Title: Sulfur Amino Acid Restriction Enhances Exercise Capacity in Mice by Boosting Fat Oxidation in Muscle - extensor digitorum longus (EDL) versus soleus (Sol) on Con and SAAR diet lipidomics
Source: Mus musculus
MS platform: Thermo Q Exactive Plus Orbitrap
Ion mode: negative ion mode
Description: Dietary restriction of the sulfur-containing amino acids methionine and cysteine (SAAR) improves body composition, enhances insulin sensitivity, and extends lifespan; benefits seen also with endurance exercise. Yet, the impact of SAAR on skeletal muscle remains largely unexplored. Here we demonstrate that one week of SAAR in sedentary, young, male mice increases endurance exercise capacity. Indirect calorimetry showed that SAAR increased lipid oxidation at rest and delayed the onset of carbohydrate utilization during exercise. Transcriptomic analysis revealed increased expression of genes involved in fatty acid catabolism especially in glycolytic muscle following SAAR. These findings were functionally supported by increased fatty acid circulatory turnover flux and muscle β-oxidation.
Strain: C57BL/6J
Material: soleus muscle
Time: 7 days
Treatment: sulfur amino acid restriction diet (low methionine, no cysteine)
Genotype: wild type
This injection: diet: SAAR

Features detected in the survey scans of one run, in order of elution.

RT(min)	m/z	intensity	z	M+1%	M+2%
15.94	627.477	8.7e5	1	43	28
15.94	698.504	5.8e5	-	-	-
15.94	769.622	4.2e5	1	51	-
15.94	671.484	2.4e5	-	-	-
15.94	694.532	2.2e5	-	-	-
15.94	786.518	1.6e5	-	-	-
15.94	583.567	1.5e5	-	-	-
15.96	719.692	2.9e5	1	52	-
15.96	673.651	2.0e5	-	-	-
15.96	906.660	1.9e5	1	51	-
15.96	761.592	1.7e5	-	-	-
15.99	538.520	4.2e5	1	34	-
15.99	956.659	3.9e5	1	56	-
15.99	850.610	3.2e5	1	56	52
15.99	738.662	3.1e5	-	-	-
15.99	862.595	2.6e5	-	-	-
15.99	797.594	2.3e5	-	-	-
16.01	746.571	1.3e6	1	47	12
16.01	848.695	9.0e5	1	26	-
16.01	537.489	7.3e5	1	35	-
16.01	701.493	3.9e5	-	-	-
16.01	924.672	3.4e5	1	46	-
16.01	647.635	2.8e5	1	49	-
16.01	769.544	2.6e5	-	-	-
16.01	648.557	2.2e5	-	-	-
16.01	877.626	1.5e5	-	-	-
16.03	818.628	1.1e6	1	49	36
16.03	891.718	4.8e5	1	55	-
16.03	897.707	3.0e5	1	48	-
16.03	782.651	2.6e5	-	-	-
16.03	932.674	1.5e5	-	-	-
16.03	583.473	1.4e5	-	-	-
16.06	702.605	5.3e5	1	43	-
16.06	900.670	4.7e5	1	51	-
16.06	875.712	4.2e5	-	-	-
16.06	800.661	4.1e5	1	41	-
16.06	775.755	3.2e5	1	58	-
16.06	639.521	2.1e5	1	36	-
16.06	705.580	1.6e5	-	-	-
16.06	676.986	1.5e5	-	-	-
16.08	721.544	1.1e6	1	44	-
16.08	884.579	7.9e5	1	56	-
16.08	724.518	5.9e5	-	-	-
16.08	597.583	3.6e5	-	-	-
16.08	663.521	2.9e5	1	46	-
16.08	984.742	2.4e5	1	92	37
16.08	697.502	2.2e5	-	-	-
16.08	573.447	1.9e5	-	-	-
16.08	677.984	1.4e5	-	-	-
16.10	653.492	1.0e6	1	53	36
16.10	710.643	5.8e5	1	51	-
16.10	785.645	5.0e5	1	52	-
16.10	680.512	4.4e5	1	43	-
16.10	950.692	3.0e5	1	55	-
16.10	808.666	2.9e5	1	45	-
16.10	720.548	2.5e5	-	-	-
16.10	917.649	2.2e5	1	57	-
16.10	683.623	2.0e5	1	52	-
16.10	833.760	2.0e5	1	60	-
16.10	692.342	1.7e5	-	-	-
16.10	879.658	1.5e5	-	-	-
16.13	535.508	1.6e5	-	-	-
16.13	649.589	1.6e5	-	-	-
16.13	723.522	1.4e5	-	-	-
16.15	828.593	1.3e6	1	54	23
16.15	862.664	9.1e5	1	66	-
16.15	689.682	4.0e5	1	45	-
16.15	854.591	2.4e5	1	48	-
16.15	509.457	1.6e5	-	-	-
16.15	787.612	1.5e5	1	57	-
16.17	848.640	1.1e6	1	58	37
16.17	969.610	9.1e5	1	64	-
16.17	812.661	7.7e5	1	52	17
16.17	997.855	4.8e5	1	60	-
16.17	220.147	4.7e5	-	-	-
16.17	573.488	3.7e5	1	35	-
16.17	915.599	3.4e5	1	42	-
16.17	615.443	2.8e5	1	43	-
16.17	477.393	1.9e5	-	-	-
16.20	885.708	8.7e5	1	66	-
16.20	479.483	6.9e5	1	38	-
16.20	610.579	3.5e5	1	33	-
16.20	723.581	2.2e5	1	46	-
16.20	690.607	1.8e5	-	-	-
16.20	955.690	1.6e5	-	-	-
16.22	805.765	2.8e5	1	62	-
16.22	569.437	2.1e5	-	-	-
16.22	421.405	1.7e5	-	-	-
16.22	617.458	1.6e5	-	-	-
16.24	655.564	1.2e6	1	43	-
16.24	628.546	7.0e5	1	44	39
16.24	798.602	6.1e5	1	42	-
16.24	827.598	5.5e5	-	-	-
16.24	501.432	5.1e5	1	32	-
16.24	592.568	3.2e5	-	-	-
16.24	637.590	2.5e5	-	-	-
16.24	886.592	2.3e5	1	55	-
16.24	742.576	1.9e5	-	-	-
16.27	703.592	1.0e6	1	46	34
16.27	671.528	6.8e5	1	42	-
16.27	603.477	4.9e5	1	45	40
16.27	674.504	4.5e5	1	36	-
16.27	701.323	2.8e5	1	57	-
16.27	713.622	2.2e5	1	61	-
16.27	820.645	1.6e5	1	65	-
16.27	647.484	1.5e5	-	-	-
16.27	551.505	1.4e5	-	-	-
16.29	653.469	2.8e5	1	57	-
16.29	665.537	2.7e5	1	46	-
16.29	977.729	1.9e5	-	-	-
16.29	641.301	1.7e5	1	61	-
16.29	670.533	1.5e5	-	-	-
16.31	806.604	9.1e5	1	47	10
16.31	926.685	2.7e5	1	62	-
16.31	791.750	2.3e5	1	49	-
16.31	549.525	2.2e5	-	-	-
16.31	624.558	2.0e5	-	-	-
16.31	591.453	1.8e5	-	-	-
16.31	519.421	1.6e5	-	-	-
16.34	255.822	5.7e5	-	-	-
16.34	257.819	5.3e5	-	-	-
16.34	834.658	4.3e5	-	-	-
16.34	219.845	2.7e5	-	-	-
16.34	864.669	2.5e5	1	75	45
16.34	933.705	1.7e5	1	60	-
16.34	259.816	1.7e5	-	-	-
16.36	846.600	4.2e5	1	50	-
16.36	756.355	2.4e5	-	-	-
16.36	754.358	2.3e5	-	-	-
16.36	888.671	1.8e5	-	-	-
16.36	221.843	1.8e5	-	-	-
16.38	832.645	6.8e5	1	58	-
16.38	673.501	3.7e5	-	-	-
16.38	313.218	3.0e5	-	-	-
16.38	699.520	2.7e5	-	-	-
16.38	636.594	1.8e5	-	-	-
16.41	776.418	1.1e6	1	42	12
16.41	700.519	1.1e6	-	-	-
16.41	696.549	3.8e5	-	-	-
16.41	822.603	3.3e5	-	-	-
16.41	703.698	2.5e5	1	62	-
16.41	521.437	2.3e5	1	40	-
16.43	730.575	9.2e5	1	51	19
16.43	931.663	3.4e5	1	65	47
16.43	872.618	2.1e5	-	-	-
16.43	953.732	1.8e5	1	49	-
16.43	773.739	1.8e5	1	67	-
16.43	618.583	1.8e5	-	-	-
16.43	757.610	1.7e5	-	-	-
16.43	958.678	1.5e5	-	-	-
16.45	747.723	9.8e5	1	52	17
16.45	533.530	5.0e5	1	39	-
16.45	299.202	3.8e5	-	-	-
16.45	848.617	2.2e5	-	-	-
16.45	850.752	1.6e5	-	-	-
16.48	654.604	1.2e6	1	41	9
16.48	681.580	1.1e6	1	54	-
16.48	799.659	6.4e5	1	57	23
16.48	657.580	2.9e5	-	-	-
16.48	627.552	1.5e5	-	-	-
16.50	683.527	7.9e5	1	46	-
16.50	787.755	5.9e5	1	54	20
16.50	899.723	4.1e5	1	64	-
16.50	625.438	3.8e5	1	44	-
16.50	630.560	2.0e5	-	-	-
16.50	674.588	1.6e5	1	58	-
16.52	968.702	1.4e6	1	52	18
16.52	698.632	5.9e5	-	-	-
16.52	979.745	3.2e5	-	-	-
16.52	557.437	3.1e5	1	39	-
16.52	687.667	2.7e5	1	59	-
16.52	682.527	2.2e5	-	-	-
16.52	773.588	1.8e5	-	-	-
16.52	944.658	1.6e5	1	56	-
16.55	644.598	6.8e5	1	48	-
16.55	742.333	6.2e5	1	33	36
16.55	723.560	5.9e5	1	46	-
16.55	724.644	5.3e5	1	68	-
16.55	726.535	4.4e5	-	-	-
16.55	656.511	3.9e5	-	-	-
16.55	845.797	1.7e5	-	-	-
16.55	593.589	1.5e5	-	-	-
16.57	769.351	1.3e6	1	37	10
16.57	501.432	3.5e5	1	39	-
16.57	657.506	2.7e5	-	-	-
16.57	771.636	1.7e5	-	-	-
16.59	654.579	7.6e5	1	48	-
16.59	627.561	4.5e5	1	48	37
16.59	789.626	2.4e5	-	-	-
16.59	980.747	2.2e5	-	-	-
16.59	771.560	1.8e5	-	-	-
16.59	730.527	1.6e5	-	-	-
16.61	655.508	9.0e5	-	-	-
16.61	758.607	8.4e5	-	-	-
16.61	669.580	3.9e5	1	47	-
16.61	642.561	2.9e5	1	49	33
16.61	761.737	2.3e5	-	-	-
16.61	591.580	2.1e5	-	-	-
16.61	606.583	1.6e5	-	-	-
16.61	641.537	1.5e5	-	-	-
16.64	571.452	9.2e5	1	48	-
16.64	679.511	9.0e5	1	48	37
16.64	747.560	5.4e5	1	47	-
16.64	750.533	2.7e5	1	43	-
16.64	689.537	2.0e5	-	-	-
16.64	597.548	1.8e5	-	-	-
16.64	709.540	1.4e5	-	-	-
16.66	706.527	3.5e5	1	41	-
16.66	668.577	3.3e5	-	-	-
16.66	780.709	3.2e5	1	61	-
16.66	959.722	2.1e5	-	-	-
16.66	547.546	2.0e5	-	-	-
16.66	817.801	2.0e5	1	53	-
16.66	872.543	1.6e5	-	-	-
16.66	753.692	1.6e5	-	-	-
16.68	810.680	6.2e5	1	55	-
16.68	753.566	5.4e5	1	51	-
16.68	808.623	2.9e5	1	47	-
16.68	685.540	1.8e5	-	-	-
16.68	986.739	1.6e5	-	-	-
16.71	902.685	9.8e5	1	54	17
16.71	873.677	9.3e5	1	56	-
16.71	952.708	8.0e5	1	64	17
16.71	877.728	1.9e5	-	-	-
16.71	928.663	1.6e5	-	-	-
16.71	611.562	1.5e5	-	-	-
16.73	889.720	8.5e5	1	22	-
16.73	833.328	4.3e5	1	24	-
16.73	219.845	2.8e5	-	-	-
16.73	689.682	2.3e5	1	43	-
16.73	829.697	1.8e5	-	-	-
16.73	970.725	1.5e5	-	-	-
16.73	836.681	1.4e5	-	-	-
16.75	729.565	1.2e6	-	-	-
16.75	864.671	6.1e5	1	74	54
16.75	935.719	4.1e5	1	58	-
16.75	695.595	3.9e5	1	49	-
16.75	735.698	3.6e5	1	63	-
16.75	667.553	3.1e5	-	-	-
16.75	830.608	2.4e5	1	67	-
16.75	985.736	2.0e5	-	-	-
16.75	768.670	1.6e5	-	-	-
16.78	700.607	4.6e5	-	-	-
16.78	632.599	2.6e5	1	41	-
16.78	760.296	2.1e5	-	-	-
16.78	856.622	1.6e5	-	-	-
16.78	720.376	1.6e5	-	-	-
16.80	565.521	8.9e5	1	36	-
16.80	738.663	3.4e5	-	-	-
16.80	599.482	2.7e5	1	51	-
16.80	788.661	2.6e5	-	-	-
16.80	863.680	2.6e5	-	-	-
16.80	742.662	1.8e5	-	-	-
16.82	595.579	8.3e5	1	41	-
16.82	900.715	6.6e5	1	50	-
16.82	800.617	6.2e5	1	60	-
16.82	255.822	6.0e5	-	-	-
16.82	257.819	5.9e5	-	-	-
16.82	712.647	5.6e5	1	36	-
16.82	201.802	4.4e5	-	-	-
16.82	687.190	4.4e5	1	41	-
16.82	731.729	2.3e5	-	-	-
16.82	755.581	2.0e5	-	-	-
16.82	221.842	1.9e5	-	-	-
16.82	668.621	1.9e5	-	-	-
16.82	765.197	1.8e5	-	-	-
16.82	840.691	1.8e5	-	-	-
16.82	758.974	1.8e5	-	-	-
16.82	832.619	1.7e5	-	-	-
16.82	815.785	1.5e5	-	-	-
16.85	459.327	4.8e5	1	38	-
16.85	259.816	2.0e5	-	-	-
16.85	915.694	1.8e5	-	-	-
16.85	477.267	1.6e5	-	-	-
16.87	638.610	5.4e5	-	-	-
16.87	537.489	4.7e5	1	37	-
16.87	826.634	2.9e5	-	-	-
16.87	563.540	1.8e5	-	-	-
16.87	894.669	1.5e5	-	-	-
16.89	848.677	3.3e5	1	55	-
16.89	693.570	2.0e5	-	-	-
16.89	847.812	1.7e5	-	-	-
16.92	961.735	6.7e5	1	63	-
16.92	928.701	4.8e5	1	79	22
16.92	765.623	2.2e5	1	63	-
16.92	592.568	2.1e5	-	-	-
16.92	876.843	2.1e5	-	-	-
16.92	601.518	1.7e5	-	-	-
16.92	833.796	1.5e5	-	-	-
16.94	780.581	7.0e5	1	55	19
16.94	666.605	4.8e5	-	-	-
16.94	734.593	2.8e5	-	-	-
16.94	681.188	2.7e5	-	-	-
16.94	932.775	2.1e5	-	-	-
16.94	631.508	2.0e5	-	-	-
16.94	509.494	1.8e5	-	-	-
16.94	699.561	1.7e5	-	-	-
16.94	579.536	1.5e5	-	-	-
16.96	891.692	5.7e5	1	61	-
16.96	902.855	3.7e5	1	58	-
16.96	771.479	2.6e5	-	-	-
16.96	640.634	1.7e5	-	-	-
16.99	806.597	1.2e6	1	61	21
16.99	521.530	6.7e5	1	40	-
16.99	707.237	4.5e5	1	48	-
16.99	958.791	3.9e5	1	63	-
16.99	786.629	3.8e5	-	-	-
16.99	749.588	3.7e5	1	62	-
16.99	449.436	3.7e5	-	-	-
16.99	930.888	2.9e5	1	75	-
16.99	706.053	2.7e5	-	-	-
16.99	972.805	2.6e5	1	87	-
16.99	944.773	2.0e5	1	63	-
16.99	652.589	2.0e5	-	-	-
16.99	912.766	1.6e5	-	-	-
16.99	717.569	1.5e5	-	-	-
16.99	625.614	1.5e5	-	-	-
17.01	549.562	1.3e6	1	43	-
17.01	864.576	9.7e5	1	56	24
17.01	529.462	9.2e5	1	40	-
17.01	762.510	4.7e5	1	42	-
17.01	788.522	4.1e5	1	63	-
17.01	818.591	3.3e5	-	-	-
17.01	884.720	3.2e5	1	56	-
17.01	718.314	2.9e5	-	-	-
17.01	941.710	2.8e5	1	61	-
17.01	916.701	2.5e5	-	-	-
17.01	816.575	2.4e5	-	-	-
17.01	301.217	2.4e5	-	-	-
17.01	874.634	2.2e5	-	-	-
17.01	986.823	1.9e5	1	69	-
17.01	580.568	1.8e5	-	-	-
17.01	873.707	1.8e5	-	-	-
17.01	868.607	1.5e5	-	-	-
17.01	732.635	1.4e5	-	-	-
17.03	789.770	6.3e5	1	56	-
17.03	664.626	3.7e5	1	39	-
17.03	735.397	2.5e5	1	42	-
17.03	860.674	1.4e5	-	-	-
17.06	747.479	4.2e5	-	-	-
17.06	850.633	3.3e5	1	47	-
17.08	804.449	1.1e6	1	38	12
17.08	639.631	3.4e5	-	-	-
17.08	771.981	2.4e5	-	-	-
17.08	657.524	1.9e5	1	55	-
17.10	690.643	4.4e5	1	45	-
17.10	987.750	4.4e5	1	81	-
17.10	829.801	4.0e5	1	54	28
17.10	752.677	3.1e5	1	60	-
17.10	723.480	2.8e5	2	77	-
17.10	814.633	2.0e5	-	-	-
17.13	731.584	5.1e5	1	61	-
17.13	683.639	4.4e5	1	23	-
17.13	747.980	4.0e5	-	-	-
17.13	559.452	4.0e5	1	43	-
17.13	914.731	3.2e5	1	60	-
17.13	901.741	3.2e5	1	67	-
17.13	893.663	1.7e5	1	80	54
17.13	890.684	1.5e5	-	-	-
17.15	726.663	1.0e6	1	43	-
17.15	573.468	7.4e5	1	48	-
17.15	711.558	3.6e5	1	53	-
17.15	729.713	2.7e5	1	47	-
17.15	702.619	2.0e5	-	-	-
17.17	707.585	9.0e5	1	53	-
17.17	575.578	3.8e5	1	44	-
17.17	653.470	3.1e5	-	-	-
17.17	937.735	2.7e5	1	65	33
17.17	784.625	2.0e5	1	50	-
17.17	732.654	1.9e5	-	-	-
17.17	577.556	1.7e5	-	-	-
17.20	738.663	4.3e5	-	-	-
17.20	967.722	3.4e5	1	73	-
17.20	904.701	2.2e5	1	77	-
17.20	772.484	1.8e5	-	-	-
17.20	803.785	1.7e5	1	61	-
17.22	770.364	7.1e5	1	37	39
17.22	894.370	1.6e5	-	-	-
17.24	946.791	2.4e5	1	50	-
17.24	822.757	2.2e5	1	51	-
17.24	995.788	2.1e5	1	68	-
17.24	774.631	2.0e5	-	-	-
17.24	960.806	1.8e5	1	83	-
17.24	990.628	1.4e5	-	-	-
17.24	974.820	1.4e5	1	67	-
17.27	679.637	4.0e5	1	21	-
17.27	890.858	1.9e5	1	52	-
17.29	720.652	1.1e6	1	52	14
17.29	963.750	6.1e5	1	68	83
17.29	919.679	2.8e5	1	69	-
17.29	681.677	2.6e5	1	50	-
17.31	615.550	2.3e5	-	-	-
17.31	583.567	1.5e5	-	-	-
17.34	597.583	2.5e5	-	-	-
17.34	906.671	2.1e5	1	66	50
17.34	745.744	2.0e5	-	-	-
17.34	678.643	2.0e5	-	-	-
17.34	589.593	1.7e5	-	-	-
17.34	463.452	1.6e5	-	-	-
17.34	733.599	1.4e5	-	-	-
